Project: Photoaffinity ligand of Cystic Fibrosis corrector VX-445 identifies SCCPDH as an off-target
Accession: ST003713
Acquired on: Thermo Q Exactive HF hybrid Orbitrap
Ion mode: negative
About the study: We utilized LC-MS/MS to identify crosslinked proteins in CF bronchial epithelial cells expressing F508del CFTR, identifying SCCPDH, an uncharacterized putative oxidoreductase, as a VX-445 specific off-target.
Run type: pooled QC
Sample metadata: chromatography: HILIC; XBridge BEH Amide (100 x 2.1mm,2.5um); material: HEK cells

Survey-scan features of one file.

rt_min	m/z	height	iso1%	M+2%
8.29	93.009	2.9e4	-	-
8.29	449.006	2.9e4	-	-
8.29	312.995	2.8e4	-	-
8.29	390.029	2.8e4	-	-
8.29	273.017	2.6e4	-	-
8.29	76.520	1.5e5	-	-
8.29	76.522	7.0e4	-	-
8.29	235.004	5.5e4	-	-
8.29	116.928	5.4e4	-	-
8.29	667.081	4.9e4	29	-
8.29	657.125	3.2e4	-	-
8.29	445.032	2.9e4	-	-
8.29	117.018	2.8e4	-	-
8.29	328.990	2.4e4	-	-
8.30	231.931	1.8e5	-	-
8.30	404.054	1.4e5	14	-
8.30	359.996	1.0e5	30	25
8.30	288.066	6.9e4	-	-
8.30	187.941	5.0e4	-	-
8.30	111.008	4.2e4	-	-
8.30	689.064	3.4e4	-	-
8.30	101.024	3.1e4	-	-
8.30	210.088	2.7e4	-	-
8.30	217.013	2.6e4	-	-
8.31	302.052	1.6e5	-	-
8.31	351.070	1.6e5	-	-
8.31	167.997	1.3e5	-	-
8.31	87.009	1.1e5	-	-
8.31	249.055	8.9e4	-	-
8.31	700.158	6.7e4	-	-
8.31	374.114	6.1e4	-	-
8.31	125.024	5.5e4	-	-
8.31	166.974	5.2e4	-	-
8.31	267.010	5.2e4	-	-
8.31	383.015	3.6e4	-	-
8.31	141.019	3.5e4	-	-
8.31	413.025	3.4e4	-	-
8.31	99.009	3.1e4	-	-
8.31	311.000	3.1e4	-	-
8.31	455.015	3.0e4	-	-
8.31	396.046	2.4e4	-	-
8.33	277.033	1.1e5	-	-
8.33	175.072	9.0e4	-	-
8.33	168.990	8.5e4	-	-
8.33	185.056	7.3e4	-	-
8.33	572.258	7.2e4	-	-
8.33	153.000	7.1e4	-	-
8.33	367.105	7.1e4	-	-
8.33	675.123	7.0e4	-	-
8.33	102.056	6.3e4	-	-
8.33	285.001	5.8e4	-	-
8.33	110.984	5.5e4	-	-
8.33	291.049	5.2e4	-	-
8.33	367.003	4.7e4	-	-
8.33	273.979	4.6e4	-	-
8.33	220.988	4.3e4	-	-
8.33	261.003	4.1e4	-	-
8.33	145.061	4.0e4	-	-
8.33	390.870	3.5e4	-	-
8.33	120.993	3.5e4	-	-
8.33	247.093	3.4e4	-	-
8.33	299.016	3.4e4	-	-
8.33	302.991	3.1e4	-	-
8.33	136.964	2.9e4	-	-
8.33	180.989	2.8e4	-	-
8.33	487.021	2.8e4	-	-
8.33	240.051	2.5e4	-	-
8.33	249.019	2.4e4	-	-
8.33	453.019	2.4e4	-	-
8.35	195.051	2.0e5	-	-
8.35	293.081	1.7e5	-	-
8.35	308.099	1.1e5	-	-
8.35	229.083	8.3e4	-	-
8.35	518.070	7.5e4	-	-
8.35	135.029	7.0e4	-	-
8.35	114.055	6.8e4	-	-
8.35	193.035	6.0e4	-	-
8.35	115.003	5.9e4	-	-
8.35	116.928	5.7e4	-	-
8.35	242.052	5.3e4	-	-
8.35	334.997	4.7e4	-	-
8.35	86.515	4.4e4	-	-
8.35	697.105	4.2e4	-	-
8.35	431.016	3.2e4	-	-
8.35	188.981	3.1e4	-	-
8.35	257.005	2.8e4	-	-
8.35	88.988	2.4e4	-	-
8.37	693.120	1.5e5	-	-
8.37	233.078	1.2e5	-	-
8.37	444.033	8.0e4	-	-
8.37	715.103	4.9e4	-	-
8.37	445.981	4.7e4	-	-
8.37	409.067	4.0e4	-	-
8.37	252.994	4.0e4	-	-
8.37	216.099	3.6e4	-	-
8.37	201.135	3.6e4	-	-
8.37	466.015	2.9e4	-	-
8.39	225.019	4.8e4	-	-
8.39	482.031	3.3e4	-	-
8.41	670.093	7.3e4	23	-
